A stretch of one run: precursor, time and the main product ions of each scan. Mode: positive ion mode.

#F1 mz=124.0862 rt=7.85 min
124.086  100; 106.068  5

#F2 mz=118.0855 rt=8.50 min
118.088  100; 76.927  21; 104.937  11; 93.039  9; 85.040  6

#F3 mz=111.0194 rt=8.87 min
88.004  100; 97.009  68; 78.999  55; 83.996  21; 106.013  14; 89.002  14; 79.995  11; 109.017  10; 98.004  9; 85.001  8; 99.997  7; 100.015  7; 101.013  6; 91.988  6; 93.003  4; 99.098  3

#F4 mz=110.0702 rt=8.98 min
110.071  100; 97.010  68; 88.006  41; 98.005  28; 98.997  21; 77.999  8; 105.992  8; 97.984  8; 106.988  8; 82.066  7

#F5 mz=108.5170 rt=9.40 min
106.015  100; 93.002  82

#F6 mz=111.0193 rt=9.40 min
97.009  100; 78.998  79; 88.003  74; 98.000  32; 89.004  19; 106.012  16; 92.946  13; 84.992  12; 93.002  12; 83.993  10; 101.003  9

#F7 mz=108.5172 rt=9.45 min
108.079  100

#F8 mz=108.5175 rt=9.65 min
92.050  100; 88.002  94; 93.057  72

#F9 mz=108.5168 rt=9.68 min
93.040  100; 93.056  87

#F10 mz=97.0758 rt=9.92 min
97.076  100; 97.043  11

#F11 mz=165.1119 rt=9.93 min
165.112  100; 124.086  49; 148.089  23; 83.059  21; 149.087  11; 107.059  9; 121.083  8; 84.047  8; 123.091  8; 125.072  8; 109.078  7; 119.975  7; 105.047  6; 150.106  5; 147.094  5; 108.057  5; 133.077  4; 116.930  4; 138.101  4; 81.041  4; 150.063  4; 111.090  3

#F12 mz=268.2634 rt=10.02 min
268.266  100; 131.072  13; 226.254  13; 143.923  11; 213.158  10; 154.169  9; 179.047  9; 228.871  8; 156.185  8; 80.023  7; 139.146  7; 170.977  7; 227.122  7; 97.102  6; 125.130  6; 196.092  6; 194.893  6; 249.875  6; 172.100  5

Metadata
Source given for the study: Homo sapiens
MS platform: maXis
This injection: setting: aerobic; material: culture supernatant; medium: reinforced clostridial medium; extract: SPE, 100% methanol elution; strain: Staphylococcus capitis SK14; method: C18 reverse phase, positive ESI, maXis Impact HD
Study: HMP cultures full set
Keywords: bacteria, cultures, gut
Repository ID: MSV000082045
